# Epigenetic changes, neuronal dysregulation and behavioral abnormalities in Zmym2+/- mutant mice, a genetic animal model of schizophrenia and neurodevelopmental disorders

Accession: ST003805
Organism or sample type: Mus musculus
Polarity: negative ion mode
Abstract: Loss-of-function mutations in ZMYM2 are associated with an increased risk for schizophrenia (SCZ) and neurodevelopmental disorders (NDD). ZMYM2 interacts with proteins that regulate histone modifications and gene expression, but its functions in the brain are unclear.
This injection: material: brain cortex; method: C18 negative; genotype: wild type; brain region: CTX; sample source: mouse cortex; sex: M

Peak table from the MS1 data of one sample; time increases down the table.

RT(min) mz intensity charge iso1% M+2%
16.63 132.057 4.3e5 - - -
16.63 171.067 3.8e5 - - -
16.63 159.067 3.6e5 - - -
16.63 117.020 3.4e5 - - -
16.64 150.012 4.7e5 - - -
16.66 131.036 1.3e6 - - -
16.67 145.052 9.3e5 - - -
16.67 107.044 6.5e5 - - -
16.67 133.052 5.1e5 - - -
16.68 107.036 2.5e6 - - -
16.68 83.025 5.9e5 - - -
16.68 90.009 4.4e5 - - -
16.68 157.052 3.9e5 - - -
16.69 117.928 2.3e6 - - -
16.69 150.991 2.0e6 - - -
16.69 122.976 2.0e6 1 3 -
16.69 132.900 1.9e6 - - -
16.69 138.970 1.5e6 - - -
16.69 149.974 4.5e5 - - -
16.72 150.013 4.6e5 - - -
16.74 145.052 2.0e6 - - -
16.74 90.009 1.7e6 - - -
16.74 83.025 1.3e6 - - -
16.74 133.052 9.9e5 - - -
16.74 130.041 8.4e5 - - -
16.74 172.062 8.2e5 - - -
16.74 157.052 7.7e5 - - -
16.74 92.025 6.9e5 - - -
16.74 116.025 6.8e5 - - -
16.74 118.041 5.8e5 - - -
16.74 120.056 5.3e5 - - -
16.74 117.020 4.8e5 - - -
16.74 213.089 4.7e5 - - -
16.74 121.052 4.5e5 - - -
16.74 132.056 4.2e5 - - -
16.74 147.067 3.8e5 - - -
16.74 156.012 3.7e5 - - -
16.74 158.047 3.6e5 - - -
16.74 91.030 3.6e5 - - -
16.75 122.976 1.1e6 - - -
